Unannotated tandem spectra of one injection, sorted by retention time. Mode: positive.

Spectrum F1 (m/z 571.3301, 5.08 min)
102.068[39]
130.061[20]
133.085[100]
134.086[20]
144.077[52]
177.111[70]
216.106[18]
229.152[18]
265.164[24]
287.145[26]

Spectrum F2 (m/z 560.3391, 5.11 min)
102.069[54]
129.103[63]
130.087[62]
133.085[100]
162.111[49]
166.082[55]
177.113[52]
355.089[63]
388.189[54]
419.236[48]

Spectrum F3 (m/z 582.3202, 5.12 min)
133.086[35]
175.113[21]
177.109[23]
201.121[22]
228.131[22]
243.109[21]
287.144[27]
346.194[21]
579.314[29]
582.322[100]

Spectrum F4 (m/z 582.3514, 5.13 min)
102.068[62]
120.081[16]
124.079[29]
133.085[100]
146.094[22]
177.057[17]
177.111[36]
363.156[14]
454.053[20]
464.172[20]

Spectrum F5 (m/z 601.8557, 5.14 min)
127.090[24]
133.085[100]
144.077[51]
159.089[23]
166.088[45]
177.110[47]
187.145[23]
188.105[32]
229.154[64]
283.096[33]

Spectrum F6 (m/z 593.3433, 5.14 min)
102.068[29]
133.085[72]
143.086[24]
144.073[42]
166.088[42]
177.110[100]
179.115[23]
192.046[22]
263.137[28]
591.325[25]

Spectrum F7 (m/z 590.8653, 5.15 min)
133.085[100]
144.077[48]
159.091[21]
159.094[27]
166.092[27]
177.111[38]
201.120[21]
213.102[24]
285.122[26]
299.144[22]

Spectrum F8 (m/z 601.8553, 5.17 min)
133.087[69]
163.039[65]
166.091[96]
171.110[58]
177.112[78]
188.099[68]
229.157[100]
283.166[59]
409.195[67]
422.204[72]

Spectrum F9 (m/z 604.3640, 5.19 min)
102.068[34]
124.081[34]
130.084[21]
133.085[100]
144.075[20]
146.091[25]
155.097[34]
177.109[46]
178.115[28]
243.147[22]

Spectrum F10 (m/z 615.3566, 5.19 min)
117.092[18]
133.085[100]
144.074[27]
166.088[20]
177.112[27]
201.126[15]
219.124[16]
221.134[20]
297.129[27]
374.176[15]

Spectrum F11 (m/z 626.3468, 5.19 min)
133.084[13]
144.077[14]
159.088[15]
166.088[14]
541.014[9]
542.010[9]
623.032[64]
623.342[12]
624.031[25]
626.346[100]

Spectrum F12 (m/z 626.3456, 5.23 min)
102.066[18]
124.079[32]
133.085[67]
159.092[49]
177.116[19]
299.143[25]
541.007[32]
623.030[100]
624.037[44]
626.347[54]

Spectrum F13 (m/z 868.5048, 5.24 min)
868.505[100]

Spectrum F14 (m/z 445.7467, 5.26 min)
98.095[8]
121.067[3]
129.057[4]
145.105[3]
185.042[3]
398.340[73]
399.345[30]
400.350[5]
445.746[100]

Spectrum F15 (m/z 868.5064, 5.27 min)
868.506[100]

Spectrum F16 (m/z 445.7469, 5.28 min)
133.090[11]
145.101[7]
152.056[8]
169.101[6]
177.112[6]
255.090[6]
293.212[8]
398.342[70]
399.343[34]
445.746[100]

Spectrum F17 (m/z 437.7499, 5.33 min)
110.070[41]
132.089[33]
163.036[53]
177.056[40]
205.039[46]
296.133[32]
341.233[35]
398.344[100]
399.350[42]
437.748[54]

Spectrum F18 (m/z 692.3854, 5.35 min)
120.077[10]
144.076[13]
166.090[16]
177.109[15]
185.161[14]
213.155[14]
299.140[17]
341.217[14]
689.373[10]
692.385[100]

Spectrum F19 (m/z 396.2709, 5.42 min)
92.059[5]
105.068[5]
119.086[5]
124.039[5]
133.099[5]
138.055[5]
185.132[5]
238.141[7]
394.305[4]
396.271[100]

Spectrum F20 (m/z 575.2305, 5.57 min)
151.072[12]
168.075[10]
173.085[12]
207.057[10]
255.082[27]
273.092[22]
343.135[32]
481.247[10]
572.312[11]
575.229[100]

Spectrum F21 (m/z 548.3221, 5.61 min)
110.071[29]
133.085[54]
146.097[26]
156.076[100]
221.134[28]
274.145[39]
492.317[44]
510.331[52]
528.339[20]
546.354[65]

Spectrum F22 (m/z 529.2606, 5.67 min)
139.106[7]
162.113[7]
189.125[7]
193.120[8]
197.082[20]
335.219[14]
353.230[100]
354.235[20]
511.274[7]
529.262[13]

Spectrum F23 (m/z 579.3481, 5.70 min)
102.066[57]
124.081[39]
133.086[100]
146.095[24]
147.117[21]
155.094[22]
167.066[43]
177.111[61]
293.219[25]
299.137[24]

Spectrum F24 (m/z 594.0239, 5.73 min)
102.069[42]
124.079[21]
126.054[10]
133.085[100]
146.093[12]
155.101[19]
315.082[10]
346.142[10]
357.119[11]
592.341[11]

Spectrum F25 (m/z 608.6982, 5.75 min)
102.066[100]
124.079[68]
133.085[85]
144.076[48]
152.054[24]
155.097[29]
167.102[25]
177.112[62]
191.118[28]
199.095[26]

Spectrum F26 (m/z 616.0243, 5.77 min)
115.072[19]
124.079[44]
133.085[100]
143.095[17]
144.075[32]
177.109[32]
212.087[19]
221.133[27]
293.204[22]
463.251[20]

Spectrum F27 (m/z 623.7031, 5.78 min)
393.965[4]
477.986[6]
540.001[13]
558.012[5]
622.025[100]

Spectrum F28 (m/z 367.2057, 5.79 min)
119.083[18]
133.100[14]
135.041[26]
173.095[14]
215.112[16]
263.085[18]
287.050[24]
347.213[14]
365.233[22]
367.207[100]

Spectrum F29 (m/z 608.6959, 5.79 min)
102.067[27]
124.078[31]
133.085[100]
137.063[27]
155.097[27]
173.130[23]
177.108[40]
180.096[26]
201.122[20]
299.135[21]

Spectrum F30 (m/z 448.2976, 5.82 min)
146.025[55]
151.107[38]
158.079[37]
165.089[91]
209.128[38]
227.142[44]
291.191[100]
319.237[58]
337.247[93]
412.274[87]

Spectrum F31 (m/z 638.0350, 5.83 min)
102.065[72]
124.078[86]
131.069[52]
133.084[94]
143.062[34]
144.071[36]
165.088[31]
168.104[36]
177.108[100]
221.138[32]

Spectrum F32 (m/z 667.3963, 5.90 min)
115.075[28]
124.079[27]
133.084[100]
145.049[22]
146.093[22]
155.099[38]
175.106[22]
177.112[25]
230.137[27]
309.183[23]

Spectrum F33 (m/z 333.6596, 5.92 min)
98.974[100]
119.084[68]
158.995[98]
159.115[59]
170.994[76]
174.008[61]
199.146[57]
222.135[53]
244.126[54]
253.134[66]

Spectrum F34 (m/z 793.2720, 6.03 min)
188.102[10]
255.083[9]
297.091[9]
385.145[25]
386.147[16]
617.240[100]
617.353[9]
618.243[31]
619.247[9]
793.270[24]

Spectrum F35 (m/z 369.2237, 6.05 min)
105.071[11]
107.084[9]
133.105[6]
169.099[8]
178.034[7]
184.076[6]
255.131[6]
353.189[9]
355.254[7]
369.225[100]

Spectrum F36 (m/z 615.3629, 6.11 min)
102.066[54]
124.080[38]
133.086[100]
137.059[23]
144.075[49]
146.092[30]
166.089[50]
177.112[84]
188.102[23]
221.140[20]

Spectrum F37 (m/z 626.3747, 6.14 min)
102.067[34]
124.080[25]
133.086[100]
144.075[39]
146.094[24]
155.096[35]
177.113[43]
221.138[25]
623.034[58]
624.034[51]

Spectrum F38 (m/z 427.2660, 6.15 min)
157.097[11]
169.105[12]
175.112[13]
278.204[14]
321.116[13]
330.035[15]
345.062[19]
408.297[13]
425.240[12]
427.264[100]

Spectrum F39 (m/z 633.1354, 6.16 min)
102.067[34]
124.082[42]
133.086[100]
134.091[15]
144.079[18]
146.096[15]
155.100[19]
166.090[19]
177.113[34]
630.336[16]

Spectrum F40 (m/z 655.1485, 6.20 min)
102.068[75]
117.094[23]
124.081[46]
131.072[20]
133.087[100]
146.096[31]
155.102[14]
177.114[61]
188.106[14]
232.132[23]

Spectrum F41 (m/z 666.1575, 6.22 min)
102.069[69]
124.081[61]
131.069[29]
133.087[100]
144.079[43]
146.095[57]
155.100[26]
166.090[29]
177.115[78]
221.136[27]

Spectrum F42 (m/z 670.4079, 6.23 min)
102.068[54]
106.029[47]
124.080[31]
133.087[100]
144.077[37]
155.097[20]
165.094[21]
177.113[32]
221.139[32]
337.255[24]

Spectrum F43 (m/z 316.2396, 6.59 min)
107.081[11]
108.089[12]
127.053[11]
144.098[29]
147.042[12]
153.057[11]
155.139[26]
183.110[11]
257.166[19]
316.240[100]

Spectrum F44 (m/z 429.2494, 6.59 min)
109.102[20]
119.083[18]
131.086[20]
145.095[20]
162.123[18]
163.146[19]
229.154[21]
242.112[17]
355.244[17]
429.252[100]

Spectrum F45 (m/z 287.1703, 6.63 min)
115.051[16]
137.056[43]
143.047[16]
151.094[11]
160.048[16]
171.040[17]
175.070[19]
188.042[27]
203.065[100]
204.068[15]

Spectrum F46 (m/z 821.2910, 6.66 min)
102.065[12]
133.083[29]
144.074[9]
146.091[11]
167.065[9]
177.108[19]
413.171[26]
645.262[100]
646.269[33]
821.292[29]

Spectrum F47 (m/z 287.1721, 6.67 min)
115.052[13]
131.045[20]
137.057[40]
143.047[40]
160.047[17]
161.056[18]
171.041[29]
175.072[19]
188.044[21]
203.065[100]

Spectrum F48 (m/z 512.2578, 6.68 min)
121.099[39]
133.098[63]
145.096[51]
149.131[34]
159.113[38]
185.128[35]
211.144[47]
253.188[38]
321.254[75]
339.261[100]

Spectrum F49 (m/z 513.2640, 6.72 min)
133.084[9]
135.115[8]
145.100[9]
157.098[10]
159.114[10]
161.132[11]
337.232[100]
338.235[17]
339.266[9]
513.262[11]

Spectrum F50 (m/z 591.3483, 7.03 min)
102.066[69]
117.088[7]
124.078[44]
133.083[100]
144.074[8]
146.091[37]
155.095[16]
168.103[8]
177.109[47]
221.134[9]

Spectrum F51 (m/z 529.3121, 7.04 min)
102.065[85]
124.077[57]
133.084[100]
134.085[15]
146.091[45]
155.097[14]
166.083[11]
177.108[62]
196.078[11]
221.137[16]

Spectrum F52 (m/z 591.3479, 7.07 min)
102.065[54]
124.078[46]
133.083[100]
144.073[11]
146.091[29]
155.096[15]
159.096[13]
177.108[42]
355.256[17]
356.260[10]

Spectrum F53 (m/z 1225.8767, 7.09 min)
355.266[58]
356.268[15]
373.277[100]
374.279[24]
391.286[7]
799.575[5]
817.587[20]
818.590[10]

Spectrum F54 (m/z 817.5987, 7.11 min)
337.258[6]
355.271[100]
356.273[42]
357.275[4]
373.282[73]
374.284[19]

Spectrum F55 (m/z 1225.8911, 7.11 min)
355.269[56]
356.272[15]
373.281[100]
374.283[22]
391.290[6]
799.586[6]
817.597[17]
818.601[9]

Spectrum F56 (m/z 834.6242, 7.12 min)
133.088[5]
355.269[100]
356.272[27]
373.280[97]
374.283[25]
391.291[9]
426.328[35]
427.332[7]
431.284[12]

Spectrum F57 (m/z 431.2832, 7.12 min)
159.119[3]
171.121[5]
247.171[3]
355.269[13]
356.272[14]
393.219[4]
411.227[7]
412.231[3]
429.237[7]
431.285[100]

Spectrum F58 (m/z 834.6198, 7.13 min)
133.087[6]
355.268[100]
356.272[26]
357.272[4]
373.279[99]
374.282[23]
391.289[8]
426.327[25]
427.327[8]
431.281[10]

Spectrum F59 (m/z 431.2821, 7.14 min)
119.087[2]
213.164[3]
227.179[2]
230.121[2]
355.267[12]
356.269[7]
393.216[4]
411.224[5]
429.236[6]
431.282[100]

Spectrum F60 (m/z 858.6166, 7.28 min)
355.265[12]
373.276[8]
399.326[9]
414.303[100]
415.307[20]
417.338[7]
432.314[27]
433.315[10]
447.249[9]
855.529[7]

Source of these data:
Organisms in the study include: Homo sapiens, Rattus norvegicus
Acquired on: maXis
Preparation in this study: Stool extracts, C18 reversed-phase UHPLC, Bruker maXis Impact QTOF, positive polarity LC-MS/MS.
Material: stool
Method: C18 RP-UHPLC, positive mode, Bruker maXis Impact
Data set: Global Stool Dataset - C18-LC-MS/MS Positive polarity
